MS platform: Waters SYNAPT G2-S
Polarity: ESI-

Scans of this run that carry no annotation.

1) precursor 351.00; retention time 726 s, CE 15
{"peak_list": {"96.9579": 175,"97.9290": 242,"99.9277": 999,"132.0257": 293,"132.9820": 294,"135.0811": 200,"148.9507": 210,"169.0399": 368,"172.9327": 231,"194.9699": 358,"197.0315": 179,"203.1480": 179,"212.1813": 263,"213.0420": 305,"216.9332": 231,"226.0655": 189,"227.1680": 177,"229.0864": 347,"238.8397": 389,"244.8229": 294,"248.9082": 242,"267.1149": 284,"269.2556": 189,"272.1546": 189,"272.2152": 179,"282.0120": 273,"283.1588": 305,"283.2665": 463,"285.7951": 273,"286.8456": 358,"289.2537": 200,"291.2123": 263,"295.1315": 379,"297.0862": 579,"306.2285": 189,"334.8571": 704}}

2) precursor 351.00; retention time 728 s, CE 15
{"peak_list": {"66.0681": 301,"90.0320": 713,"96.9636": 900,"99.9275": 301,"105.9259": 634,"113.9285": 412,"121.0783": 380,"182.8779": 476,"183.0138": 349,"187.0221": 349,"200.8854": 349,"206.8991": 317,"225.0674": 999,"240.2526": 793,"244.0643": 397,"267.9694": 729,"269.2520": 666,"283.2752": 769,"284.2278": 603,"284.8817": 444,"285.2509": 333,"286.8673": 301,"291.2362": 555,"293.1819": 365,"293.2870": 508,"293.7250": 380,"294.2903": 301,"295.1790": 397,"307.2988": 460,"308.2346": 333,"309.0352": 317,"311.0146": 349,"325.2852": 460,"327.2608": 634,"334.1540": 333,"335.1577": 508}}

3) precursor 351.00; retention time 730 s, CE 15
{"peak_list": {"72.0584": 272,"96.9600": 415,"99.9294": 636,"125.9000": 272,"126.0586": 526,"138.0183": 272,"146.9623": 509,"146.9839": 272,"158.0392": 654,"173.0966": 618,"183.0167": 291,"184.0200": 654,"186.8757": 309,"187.8571": 689,"189.1287": 418,"190.9976": 636,"193.0697": 309,"220.0341": 527,"223.1709": 908,"224.2012": 618,"240.0272": 490,"241.2157": 291,"242.2201": 745,"243.1969": 454,"258.0819": 799,"266.9888": 345,"277.1798": 345,"284.8037": 327,"285.2110": 999,"285.2486": 436,"290.2883": 291,"292.2034": 309,"307.0841": 363,"308.0349": 472,"311.1756": 327,"338.2778": 345}}

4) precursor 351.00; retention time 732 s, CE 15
{"peak_list": {"97.0642": 475,"116.9305": 999,"119.0494": 223,"123.9639": 184,"124.0775": 233,"132.9180": 145,"132.9693": 175,"139.0193": 369,"143.0831": 359,"152.0367": 194,"164.9498": 175,"174.0941": 320,"174.8640": 184,"177.1336": 359,"179.1449": 184,"183.0148": 679,"183.1761": 310,"188.8774": 155,"198.9007": 233,"201.8498": 437,"216.8509": 563,"225.0597": 204,"226.0864": 475,"263.1954": 223,"267.2398": 183,"271.2106": 165,"282.2268": 213,"283.2308": 291,"283.2695": 602,"286.1684": 175,"291.1846": 155,"293.7024": 194,"295.2328": 233,"297.0789": 233,"306.2209": 582,"338.2063": 320}}

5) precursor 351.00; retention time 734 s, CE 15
{"peak_list": {"96.9587": 288,"102.9568": 673,"108.9897": 497,"112.0189": 288,"116.9295": 596,"145.9384": 442,"151.9317": 404,"157.0124": 922,"167.1456": 288,"174.8656": 999,"183.0137": 634,"183.8903": 596,"195.0345": 288,"211.0508": 307,"212.9777": 365,"222.9521": 269,"225.0592": 307,"233.0697": 404,"239.7293": 307,"267.9155": 307,"272.2123": 288,"283.2236": 288,"284.2726": 269,"285.9127": 288,"291.1104": 327,"292.2425": 480,"293.1843": 288,"305.2171": 557,"309.7871": 288,"313.9938": 442,"314.1648": 307,"319.2415": 365,"325.1877": 634,"333.1435": 384,"337.2775": 288}}

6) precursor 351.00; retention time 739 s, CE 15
{"peak_list": {"89.0257": 246,"96.9590": 246,"100.9327": 645,"116.9856": 246,"128.9268": 338,"130.0437": 430,"143.0487": 999,"161.8925": 230,"183.0164": 753,"184.0682": 321,"192.0284": 246,"193.0887": 845,"199.0114": 230,"210.0468": 275,"217.1600": 461,"248.2235": 492,"261.1878": 476,"267.9957": 630,"272.2052": 277,"277.1469": 338,"277.2954": 307,"278.0832": 400,"291.0300": 397,"291.0401": 371,"295.0715": 538,"296.7941": 338,"305.1173": 538,"307.0466": 261,"309.1774": 277,"318.0188": 307,"332.3342": 292,"335.2692": 661,"335.8506": 277,"336.3020": 584,"337.2826": 292,"338.2145": 292}}

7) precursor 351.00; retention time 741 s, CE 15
{"peak_list": {"83.0490": 283,"87.0115": 882,"116.9372": 497,"172.0799": 466,"173.9271": 599,"174.8671": 366,"182.0834": 266,"183.0152": 999,"188.9590": 250,"199.8555": 682,"203.0623": 649,"206.8998": 599,"207.0257": 333,"211.0477": 266,"214.8620": 566,"216.8898": 466,"239.0946": 250,"251.1435": 416,"255.0877": 266,"256.0891": 616,"257.2323": 666,"262.7097": 250,"267.0468": 533,"271.2068": 516,"277.0340": 450,"277.1834": 516,"279.2345": 300,"282.2450": 633,"292.7966": 549,"293.1789": 599,"294.1858": 749,"318.2207": 316,"323.1451": 633,"333.1118": 433,"336.8568": 483}}

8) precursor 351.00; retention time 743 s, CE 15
{"peak_list": {"91.9212": 383,"117.9275": 250,"141.0939": 649,"146.9738": 250,"148.9593": 366,"177.1292": 329,"183.0109": 908,"183.0165": 155,"189.0396": 466,"202.2298": 250,"203.2434": 300,"206.1342": 999,"222.9945": 233,"225.0673": 366,"226.2217": 233,"226.8242": 366,"233.1977": 516,"238.8364": 433,"247.8815": 250,"253.1139": 300,"267.1078": 366,"271.2091": 316,"274.1599": 649,"280.8423": 483,"291.1660": 300,"291.2010": 483,"294.1821": 466,"296.2349": 233,"297.1593": 333,"301.8505": 416,"303.2567": 982,"308.2080": 533,"308.2863": 400,"309.2292": 416}}

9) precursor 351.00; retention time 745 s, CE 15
{"peak_list": {"69.0341": 294,"99.9250": 553,"103.0119": 268,"103.0556": 285,"104.0611": 250,"125.0372": 624,"146.8695": 321,"146.9213": 714,"163.9669": 392,"171.0690": 375,"174.8660": 785,"183.0116": 740,"183.0164": 634,"192.9915": 392,"200.8656": 446,"205.8447": 268,"213.0834": 464,"214.1564": 428,"234.0451": 357,"241.1012": 464,"246.0663": 357,"249.1539": 999,"263.8868": 375,"271.2065": 642,"271.2145": 428,"281.1373": 767,"287.1136": 268,"289.1160": 571,"293.1854": 838,"294.3224": 553,"307.3018": 268,"308.0877": 339,"311.1075": 446,"311.1701": 357,"320.1432": 589,"330.9981": 268}}

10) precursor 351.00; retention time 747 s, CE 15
{"peak_list": {"61.0426": 306,"83.0236": 306,"96.9635": 489,"130.9303": 407,"146.9835": 877,"167.0849": 347,"177.0671": 489,"181.0484": 428,"186.0805": 347,"197.0268": 795,"215.1690": 653,"216.9599": 938,"218.8437": 448,"222.8473": 306,"237.0913": 408,"266.9921": 428,"269.2134": 316,"269.2197": 378,"283.2300": 347,"284.7748": 489,"284.8755": 326,"286.1185": 367,"294.2290": 326,"295.1730": 388,"295.2292": 591,"296.6847": 306,"333.2177": 408,"334.8498": 958,"337.1778": 999}}

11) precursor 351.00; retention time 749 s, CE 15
{"peak_list": {"73.0304": 333,"83.0260": 332,"90.8866": 291,"99.9252": 500,"116.9277": 520,"116.9395": 791,"123.0189": 479,"131.9152": 479,"148.9512": 375,"163.8867": 479,"167.9043": 500,"172.9810": 562,"179.8307": 458,"182.0450": 999,"193.0933": 500,"224.0977": 312,"235.1748": 541,"239.0764": 416,"240.0495": 500,"283.2322": 812,"283.2841": 312,"286.7903": 562,"293.1800": 375,"293.2904": 603,"297.1561": 395,"307.0286": 333,"307.2776": 375,"309.1932": 354,"313.7007": 562,"315.0464": 395,"324.2068": 354}}

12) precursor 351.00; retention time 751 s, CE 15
{"peak_list": {"87.8852": 194,"89.0267": 701,"96.0976": 169,"106.0196": 181,"128.8871": 194,"133.0748": 181,"151.0140": 919,"164.0357": 181,"174.0932": 181,"179.0967": 218,"183.0084": 213,"183.0135": 999,"186.9907": 218,"195.9509": 339,"218.0589": 230,"222.8678": 242,"225.0576": 653,"233.0258": 169,"240.0306": 363,"243.1785": 230,"265.0963": 278,"265.1519": 206,"289.1895": 435,"289.2555": 218,"292.2095": 278,"293.1804": 230,"297.1599": 181,"307.2297": 351,"309.2875": 181,"311.0503": 314,"321.1986": 278}}

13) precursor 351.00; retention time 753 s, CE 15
{"peak_list": {"83.0179": 357,"89.0237": 781,"90.0259": 418,"94.9237": 563,"101.0646": 345,"102.9353": 999,"126.8793": 345,"153.0064": 581,"164.9122": 345,"183.0109": 641,"183.0165": 611,"186.9185": 381,"188.1172": 636,"198.0904": 307,"199.0076": 472,"199.1718": 327,"211.0413": 509,"211.0619": 436,"216.9783": 381,"225.0609": 434,"234.1267": 416,"260.8253": 309,"261.0930": 327,"269.1121": 327,"269.1223": 563,"283.2726": 581,"284.8311": 381,"285.2507": 309,"290.9924": 545,"292.1574": 636,"293.2904": 490,"299.1987": 363,"307.3063": 327,"309.2831": 618,"334.9970": 454,"335.2698": 400}}

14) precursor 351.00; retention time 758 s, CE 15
{"peak_list": {"80.0690": 322,"98.9543": 290,"99.9264": 919,"139.9824": 226,"146.9833": 734,"157.0178": 580,"173.0730": 435,"181.1275": 242,"183.0114": 741,"201.0945": 242,"207.9062": 387,"223.1059": 644,"224.8412": 274,"238.1083": 596,"244.9883": 290,"246.9990": 500,"252.2069": 242,"255.0695": 387,"263.0326": 999,"264.0269": 242,"264.0513": 226,"264.7291": 242,"265.0486": 548,"265.1269": 290,"265.2574": 967,"274.1577": 387,"280.0904": 387,"283.9150": 242,"284.7995": 306,"287.0923": 451,"301.1886": 242,"308.7550": 387,"309.2781": 387,"330.4018": 274,"333.2996": 435,"335.2569": 242}}

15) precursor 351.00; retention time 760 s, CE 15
{"peak_list": {"58.0174": 380,"89.0242": 523,"89.0585": 405,"96.9606": 976,"132.9066": 357,"138.9098": 523,"143.0627": 428,"146.9827": 523,"148.9115": 594,"156.8918": 761,"156.9208": 357,"157.9315": 357,"159.9881": 999,"174.8634": 403,"183.0181": 452,"184.0119": 405,"210.8215": 594,"214.2308": 452,"216.0862": 571,"216.9659": 428,"228.8992": 476,"248.8120": 357,"253.1225": 380,"253.2513": 880,"263.7834": 380,"267.1418": 500,"274.8847": 428,"281.1119": 452,"283.2676": 428,"285.1141": 547,"292.2057": 452,"295.2267": 523,"296.8330": 761,"297.1517": 690,"305.2131": 380,"311.1707": 500}}

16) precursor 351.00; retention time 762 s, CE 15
{"peak_list": {"61.9379": 281,"79.9568": 359,"96.9600": 328,"99.9263": 999,"103.0140": 261,"116.9278": 562,"118.9282": 765,"127.9566": 406,"130.0151": 921,"130.8816": 312,"146.9849": 859,"151.0255": 390,"171.8698": 578,"174.8667": 702,"188.9905": 968,"198.8635": 375,"198.8748": 328,"208.8285": 640,"224.0330": 765,"226.0657": 265,"230.9773": 375,"238.8332": 562,"240.8361": 312,"249.1149": 359,"250.1096": 312,"265.1300": 484,"265.1492": 250,"281.7878": 343,"284.9294": 406,"285.2483": 890,"289.2565": 437,"295.2338": 297,"309.1432": 250,"310.2165": 281,"311.1720": 297,"336.1172": 281}}

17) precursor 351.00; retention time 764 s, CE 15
{"peak_list": {"84.1116": 154,"89.0229": 351,"96.9577": 169,"96.9613": 314,"99.9268": 263,"113.9676": 194,"116.9282": 362,"146.9827": 220,"148.9585": 329,"153.1296": 373,"170.9031": 494,"173.9982": 209,"174.8651": 274,"180.0057": 176,"183.0137": 582,"185.2212": 176,"187.0200": 209,"198.8677": 261,"198.8733": 519,"205.1682": 176,"211.0090": 198,"214.9627": 417,"217.0791": 252,"222.8416": 274,"230.8804": 439,"238.8372": 999,"265.2622": 263,"267.1235": 209,"282.1062": 252,"283.2653": 198,"289.0306": 549,"294.9540": 494,"302.9667": 307,"305.9718": 274,"307.2671": 790,"331.9981": 209}}

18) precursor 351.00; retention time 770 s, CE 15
{"peak_list": {"96.9596": 522,"97.9321": 304,"99.9249": 304,"103.9201": 565,"104.9557": 446,"116.9282": 797,"117.9268": 522,"138.0197": 377,"145.9773": 261,"148.9799": 406,"149.0679": 377,"158.9426": 841,"170.9367": 286,"177.9007": 304,"179.9222": 290,"180.9896": 258,"183.0040": 319,"184.0250": 652,"186.8762": 290,"195.0152": 464,"197.8795": 246,"198.8685": 319,"217.8508": 449,"222.8667": 304,"235.1734": 304,"238.8366": 999,"238.8408": 595,"239.8481": 261,"245.1912": 695,"268.7917": 275,"275.0424": 319,"282.9621": 377,"297.1484": 261,"322.7626": 724,"332.4002": 507,"342.2207": 434}}

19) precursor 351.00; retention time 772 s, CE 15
{"peak_list": {"75.0083": 209,"89.0255": 552,"99.9245": 134,"115.9167": 112,"116.9292": 231,"135.0426": 134,"136.8945": 194,"146.9830": 261,"148.9795": 112,"172.8714": 507,"177.8671": 112,"181.9984": 119,"183.0113": 239,"188.8703": 388,"198.8684": 336,"199.0765": 142,"199.8521": 112,"201.0448": 157,"210.1079": 112,"211.0470": 157,"216.8872": 157,"217.0352": 216,"235.1351": 119,"238.8414": 999,"244.8513": 127,"247.1154": 246,"247.1481": 134,"253.0634": 119,"267.0258": 164,"267.2678": 224,"268.8706": 186,"271.7405": 149,"283.2726": 136,"296.8385": 142,"305.1280": 112,"323.1235": 201}}

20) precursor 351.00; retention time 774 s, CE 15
{"peak_list": {"89.0245": 599,"97.8917": 253,"104.9543": 922,"127.8399": 338,"134.8978": 277,"136.0696": 261,"138.9092": 522,"141.0955": 323,"150.0558": 277,"154.9151": 292,"181.0495": 261,"183.0130": 334,"183.0176": 413,"196.9925": 430,"212.0508": 999,"218.9621": 522,"220.9951": 292,"223.0081": 369,"223.0472": 430,"227.0260": 538,"229.1166": 277,"238.1286": 492,"242.9071": 538,"266.8504": 261,"266.9881": 676,"271.2128": 538,"271.2344": 707,"279.0953": 307,"284.9547": 292,"285.8668": 446,"293.1803": 277,"307.0938": 307,"308.0988": 645,"311.1695": 277,"327.8945": 369,"335.2233": 307}}

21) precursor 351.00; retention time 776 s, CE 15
{"peak_list": {"75.0063": 254,"89.0221": 451,"89.0258": 818,"90.0275": 297,"94.9806": 297,"96.9596": 554,"115.9223": 405,"116.9267": 716,"117.0100": 338,"140.9734": 297,"141.0689": 391,"146.9824": 999,"148.9799": 567,"155.9519": 324,"172.8067": 310,"173.0726": 823,"177.9288": 500,"187.0450": 324,"196.8841": 243,"198.8686": 972,"215.8698": 351,"218.8962": 257,"234.9759": 338,"238.8316": 428,"238.8413": 270,"266.1068": 351,"272.1056": 338,"280.8772": 270,"294.1845": 324,"295.1767": 297,"295.2341": 675,"296.0886": 257,"301.2126": 310,"306.2505": 432,"307.3066": 351,"319.2006": 283}}

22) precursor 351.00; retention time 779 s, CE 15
{"peak_list": {"89.0242": 310,"102.9558": 281,"114.9344": 267,"116.9314": 394,"143.1046": 352,"146.9848": 999,"148.9784": 844,"148.9879": 464,"150.0540": 267,"157.0115": 464,"185.0651": 380,"195.1772": 324,"197.8539": 647,"199.8751": 267,"205.1635": 506,"205.9884": 394,"210.8249": 464,"214.9693": 267,"230.8583": 267,"231.0928": 450,"238.8395": 399,"238.8470": 689,"243.8929": 563,"253.0791": 324,"253.2219": 492,"260.7738": 436,"276.8836": 310,"285.2431": 281,"286.8047": 774,"290.2568": 310,"293.8014": 295,"294.1354": 478,"295.1524": 520,"299.9976": 324,"312.0404": 352,"337.2764": 464}}

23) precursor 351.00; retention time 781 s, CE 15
{"peak_list": {"84.0284": 256,"89.0263": 212,"99.9256": 141,"115.9199": 141,"116.0245": 195,"116.9275": 133,"124.0640": 150,"129.1299": 389,"146.9814": 203,"151.9057": 168,"157.0116": 530,"178.9923": 354,"180.0169": 133,"182.0607": 362,"198.8703": 462,"200.0967": 221,"208.8222": 283,"212.8239": 186,"213.0039": 300,"216.9869": 177,"218.0573": 159,"218.9803": 221,"225.1612": 195,"230.0950": 168,"236.0486": 141,"271.2280": 283,"278.0955": 177,"283.2670": 999,"285.0807": 292,"286.2232": 248,"286.9220": 221,"289.2224": 177,"293.2902": 469,"294.1947": 168,"325.1662": 274,"333.1141": 141}}

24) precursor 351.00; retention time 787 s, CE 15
{"peak_list": {"90.0088": 419,"91.0279": 554,"96.9574": 351,"97.9588": 484,"99.9245": 243,"99.9292": 486,"116.9295": 999,"121.0669": 621,"122.9747": 279,"123.9037": 351,"157.0156": 350,"158.0518": 797,"170.0574": 621,"177.1080": 338,"183.0082": 286,"183.0148": 501,"197.1519": 243,"209.8254": 594,"223.8413": 268,"232.1215": 230,"236.0310": 216,"237.0884": 310,"238.8378": 216,"238.9577": 567,"241.9875": 257,"246.9574": 243,"252.9010": 230,"254.0921": 270,"266.8508": 324,"275.0938": 338,"284.8778": 243,"288.7877": 297,"292.8941": 297,"296.2597": 243,"296.7674": 230,"336.8270": 364}}

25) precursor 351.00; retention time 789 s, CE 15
{"peak_list": {"71.0517": 547,"87.9392": 283,"92.9273": 302,"96.9617": 827,"102.9581": 283,"104.9299": 339,"107.0510": 528,"116.9295": 473,"116.9342": 394,"119.1095": 300,"151.0157": 283,"157.0126": 848,"169.9311": 565,"183.0132": 904,"184.0182": 302,"185.0978": 509,"190.0509": 396,"197.0269": 414,"206.8988": 490,"207.7707": 433,"211.0450": 603,"226.0389": 999,"239.1478": 452,"239.8341": 810,"245.1996": 358,"254.8262": 396,"263.0172": 942,"266.8467": 433,"283.1417": 904,"283.2763": 528,"296.0412": 565,"310.1587": 358,"311.0776": 339,"311.1989": 302,"326.9782": 735,"333.2102": 358}}

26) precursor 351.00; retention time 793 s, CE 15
{"peak_list": {"75.0063": 418,"89.0228": 626,"91.9209": 406,"98.9565": 694,"99.9268": 423,"104.9525": 288,"122.1036": 390,"125.0993": 779,"154.0514": 322,"155.1094": 711,"169.9310": 728,"174.8712": 322,"183.0109": 288,"197.8740": 339,"198.8663": 999,"200.8682": 779,"209.0627": 288,"210.9431": 356,"212.1356": 779,"225.0597": 677,"228.8388": 305,"229.1182": 322,"238.8454": 542,"240.8344": 305,"253.0867": 643,"254.8314": 508,"266.8901": 372,"267.2005": 288,"271.2073": 406,"279.0154": 390,"282.2417": 322,"283.2709": 351,"284.8631": 288,"295.1895": 322,"296.1938": 406,"297.1472": 322}}

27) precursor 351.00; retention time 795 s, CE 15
{"peak_list": {"61.9899": 599,"85.9819": 527,"89.0242": 670,"99.9266": 763,"100.9297": 345,"109.8982": 291,"110.0352": 345,"127.9693": 363,"148.9798": 472,"157.0157": 525,"186.8825": 563,"188.8210": 345,"188.8733": 379,"190.9943": 381,"195.0117": 418,"197.0286": 345,"198.0401": 436,"198.8686": 636,"199.0383": 291,"209.0689": 381,"211.0447": 563,"218.8619": 420,"222.8426": 999,"224.8400": 400,"227.2024": 636,"238.8414": 599,"240.8327": 418,"242.8362": 818,"268.9846": 381,"275.0209": 345,"281.2545": 654,"283.7866": 472,"285.7087": 309,"293.2927": 509,"298.8505": 981,"322.1260": 400}}

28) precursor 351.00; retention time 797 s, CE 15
{"peak_list": {"62.0283": 202,"89.0280": 447,"94.9257": 274,"99.9272": 230,"100.9269": 936,"115.9226": 533,"116.9291": 274,"118.9916": 302,"126.0185": 720,"183.0073": 999,"183.8640": 202,"196.8714": 519,"197.9909": 389,"198.8687": 230,"199.8672": 202,"201.0402": 230,"217.9782": 202,"238.8419": 317,"242.0752": 288,"247.7774": 331,"284.9349": 706,"286.2494": 346,"287.0775": 230,"293.1797": 216,"304.9810": 230,"313.0052": 331}}

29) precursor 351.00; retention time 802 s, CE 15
{"peak_list": {"89.0245": 446,"96.9593": 210,"99.9247": 101,"100.9278": 79,"115.9222": 95,"116.9271": 145,"116.9342": 127,"146.9832": 83,"148.9794": 92,"158.8949": 131,"166.8379": 101,"174.8659": 227,"183.0126": 159,"187.2152": 83,"187.9073": 109,"188.0480": 249,"188.8463": 140,"197.0257": 140,"211.0417": 184,"214.8941": 92,"216.0813": 70,"216.8939": 534,"227.2064": 114,"244.0921": 70,"254.8156": 214,"258.8791": 346,"264.9919": 140,"266.9425": 162,"267.0611": 136,"279.2637": 101,"283.2660": 999,"284.2721": 258,"290.9910": 201,"307.2978": 83,"308.0909": 92,"332.8148": 127}}

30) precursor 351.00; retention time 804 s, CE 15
{"peak_list": {"89.0253": 134,"93.0363": 23,"106.9855": 22,"116.9283": 40,"117.9273": 24,"132.9233": 33,"136.0534": 21,"140.9656": 37,"156.9198": 22,"168.9559": 31,"193.1180": 21,"201.0389": 23,"211.0417": 22,"235.9419": 33,"265.9578": 26,"266.1515": 31,"283.2677": 999,"283.8011": 23,"284.2665": 77,"284.2761": 29,"285.2765": 27,"286.1389": 32,"291.2334": 35,"293.0750": 48,"307.3201": 36,"335.2961": 23}}

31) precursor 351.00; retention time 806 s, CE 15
{"peak_list": {"99.9270": 22,"116.9283": 55,"146.9835": 36,"183.0115": 37,"271.2144": 21,"283.2664": 999,"284.2688": 239,"285.2724": 38}}

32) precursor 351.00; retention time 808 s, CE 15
{"peak_list": {"89.0232": 53,"99.9259": 26,"116.9287": 59,"146.9835": 23,"283.2654": 999,"284.2664": 103,"284.2722": 107,"315.2422": 20}}

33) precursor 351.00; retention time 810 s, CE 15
{"peak_list": {"96.9606": 45,"99.9262": 40,"116.9276": 34,"116.9313": 29,"129.9373": 98,"140.9112": 24,"140.9454": 41,"146.9868": 67,"173.1210": 26,"183.0128": 39,"195.1373": 26,"198.0401": 25,"198.0493": 47,"200.0182": 21,"209.1919": 33,"231.9896": 33,"239.2374": 36,"246.0858": 44,"277.8571": 35,"280.2001": 21,"283.1172": 26,"283.2271": 29,"283.2651": 999,"283.2751": 134,"284.1299": 21,"284.2722": 191,"285.2750": 36,"303.0371": 22,"305.0289": 23,"311.2290": 67,"332.2689": 34,"333.0344": 31}}

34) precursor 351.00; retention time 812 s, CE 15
{"peak_list": {"89.0247": 166,"92.9316": 142,"96.9604": 741,"100.9286": 83,"114.9490": 83,"115.9221": 116,"116.9254": 171,"133.9166": 83,"135.8427": 83,"139.0515": 554,"141.0530": 83,"146.9443": 100,"146.9818": 83,"148.0521": 188,"157.0142": 244,"160.9421": 89,"164.0472": 244,"164.9195": 127,"172.0704": 100,"183.0130": 149,"183.0183": 349,"189.8492": 94,"198.8650": 199,"211.0448": 100,"239.2441": 89,"240.0983": 94,"267.7904": 133,"269.8177": 183,"283.2675": 999,"283.2749": 238,"296.0471": 166,"297.1554": 94,"312.1100": 94,"321.1575": 155,"330.2595": 100,"346.2188": 105}}

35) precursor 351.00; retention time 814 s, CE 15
{"peak_list": {"83.0251": 166,"96.9584": 570,"108.0077": 154,"116.9293": 210,"122.0743": 228,"128.0366": 184,"148.9826": 342,"172.9776": 280,"174.8656": 166,"175.9634": 227,"183.0134": 166,"194.8337": 228,"204.9066": 228,"206.9019": 315,"212.8425": 166,"215.0548": 184,"225.0914": 219,"228.9115": 228,"239.0785": 237,"242.1049": 158,"254.0572": 289,"266.9848": 219,"271.2163": 315,"278.0962": 158,"283.2670": 999,"284.2711": 193,"285.0217": 158,"285.2463": 237,"293.1908": 298,"293.2127": 201,"295.1796": 184,"297.1633": 193,"305.8578": 254,"311.1466": 272,"311.1701": 158,"314.9898": 193}}

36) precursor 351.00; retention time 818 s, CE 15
{"peak_list": {"89.0226": 500,"92.9284": 226,"96.9595": 658,"96.9681": 354,"115.0402": 790,"116.9284": 725,"132.9889": 403,"146.9830": 757,"181.1630": 354,"183.0138": 821,"185.0919": 467,"194.9657": 306,"196.0516": 371,"198.8681": 645,"200.1145": 483,"211.0388": 242,"215.1071": 419,"215.8452": 322,"227.8614": 242,"229.0688": 258,"242.0182": 274,"261.0514": 306,"263.1445": 306,"273.2435": 322,"283.0761": 387,"283.2656": 725,"284.2766": 290,"284.9129": 483,"285.2062": 757,"295.1115": 354,"296.7970": 645,"296.8325": 596,"301.7693": 274,"309.3200": 999,"312.1178": 242,"339.1785": 371}}

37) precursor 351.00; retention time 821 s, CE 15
{"peak_list": {"92.9295": 465,"96.9601": 999,"98.9586": 548,"108.9252": 902,"112.9870": 596,"116.9325": 693,"118.9426": 355,"121.0645": 355,"146.9642": 516,"146.9826": 677,"148.9787": 677,"168.0282": 467,"183.0074": 493,"183.0139": 828,"184.0251": 902,"184.9878": 661,"189.0601": 483,"194.8744": 403,"195.1039": 451,"210.8234": 500,"214.0337": 741,"214.1494": 419,"224.9601": 645,"235.0432": 516,"238.8352": 371,"240.8585": 355,"242.8896": 500,"264.9918": 693,"274.8467": 419,"283.2646": 437,"283.2706": 610,"284.1144": 435,"284.2670": 451,"285.2435": 371,"288.9980": 371,"325.1116": 435}}

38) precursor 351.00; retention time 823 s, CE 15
{"peak_list": {"69.0337": 313,"89.0264": 383,"99.9254": 550,"99.9308": 211,"100.9323": 170,"114.9312": 163,"116.8775": 455,"116.9286": 564,"122.9775": 190,"150.0460": 163,"187.0181": 190,"187.1317": 238,"194.0732": 156,"197.8698": 150,"198.8662": 183,"213.9480": 211,"217.8862": 163,"223.0734": 177,"226.0694": 206,"227.0689": 340,"242.0895": 211,"243.1792": 190,"250.9984": 401,"267.0133": 143,"270.1086": 170,"279.7275": 306,"283.1387": 183,"283.2664": 999,"283.3247": 285,"283.9930": 156,"284.2672": 313,"293.1614": 177,"307.1400": 150,"309.1586": 218,"311.1707": 143,"333.2497": 177}}

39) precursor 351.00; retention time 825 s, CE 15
{"peak_list": {"92.9273": 213,"95.9857": 113,"96.9599": 106,"99.9258": 630,"102.9592": 347,"109.0291": 248,"111.0828": 156,"114.9335": 147,"116.9281": 205,"142.1329": 142,"143.8929": 127,"146.0244": 135,"146.9827": 347,"148.9787": 213,"175.8650": 156,"178.8958": 118,"183.0132": 220,"196.0787": 163,"197.0293": 135,"198.0299": 106,"206.8986": 113,"216.8902": 290,"234.9005": 128,"239.0752": 205,"241.0723": 170,"242.1278": 305,"247.1212": 149,"267.1063": 127,"276.8927": 99,"280.8242": 156,"283.2693": 999,"283.8000": 191,"284.2694": 255,"284.8741": 255,"309.1566": 128,"316.0733": 170}}

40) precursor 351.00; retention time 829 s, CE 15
{"peak_list": {"75.0083": 385,"98.9383": 285,"99.9257": 514,"113.9896": 314,"122.9780": 243,"130.9509": 228,"148.9832": 285,"155.0349": 428,"157.0115": 614,"183.0287": 285,"184.0197": 314,"196.8702": 442,"196.8890": 328,"198.8617": 314,"199.0649": 542,"202.9843": 243,"207.1357": 785,"210.0500": 257,"213.0593": 328,"219.1403": 228,"225.0629": 414,"239.8465": 243,"253.0895": 256,"254.8103": 428,"271.2000": 799,"271.2382": 457,"282.1101": 271,"283.2679": 262,"283.2744": 337,"284.2767": 414,"291.2741": 471,"293.2899": 314,"297.1523": 999,"315.0923": 243,"337.0638": 385,"342.8975": 314}}
